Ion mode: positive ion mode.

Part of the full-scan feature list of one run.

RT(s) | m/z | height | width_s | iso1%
232 | 561.166 | 6.5e1 | 3 | 31
232 | 595.157 | 1.2e2 | 3 | -
233 | 319.139 | 1.3e2 | 2 | -
233 | 452.030 | 1.3e2 | 3 | 40
233 | 308.109 | 1.0e2 | 3 | -
233 | 239.063 | 9.8e1 | 3 | -
233 | 479.069 | 9.6e1 | 3 | -
233 | 161.078 | 9.6e1 | 3 | -
233 | 423.075 | 9.1e1 | 4 | -
233 | 398.107 | 8.9e1 | 2 | -
233 | 382.095 | 8.7e1 | 4 | -
233 | 1010.054 | 8.3e1 | 3 | -
233 | 783.223 | 7.6e1 | 3 | -
233 | 381.103 | 5.3e1 | 4 | -
233 | 269.056 | 5.3e1 | 4 | -
233 | 757.216 | 9.7e1 | 4 | 46
234 | 179.065 | 4.7e1 | 3 | -
234 | 147.041 | 4.5e1 | 5 | -
236 | 130.965 | 6.5e1 | 7 | -
236 | 186.953 | 4.1e1 | 6 | -
237 | 355.113 | 1.2e2 | 3 | -
237 | 422.157 | 9.5e1 | 5 | -
237 | 459.054 | 5.6e1 | 6 | -
237 | 325.103 | 3.9e1 | 4 | -
237 | 742.221 | 4.9e1 | 3 | -
237 | 683.126 | 3.9e1 | 2 | -
238 | 635.151 | 1.1e2 | 3 | -
238 | 790.269 | 1.4e2 | 2 | -
238 | 664.094 | 1.1e2 | 3 | -
238 | 175.037 | 9.1e1 | 4 | -
238 | 442.038 | 5.9e1 | 4 | -
238 | 449.120 | 5.7e1 | 3 | -
238 | 242.100 | 5.3e1 | 3 | -
238 | 525.195 | 4.9e1 | 3 | -
238 | 320.013 | 4.6e1 | 3 | -
238 | 127.039 | 3.9e1 | 4 | -
239 | 433.106 | 1.4e2 | 3 | -
239 | 595.159 | 9.2e1 | 4 | -
239 | 369.105 | 6.7e1 | 4 | -
239 | 810.137 | 6.7e1 | 5 | -
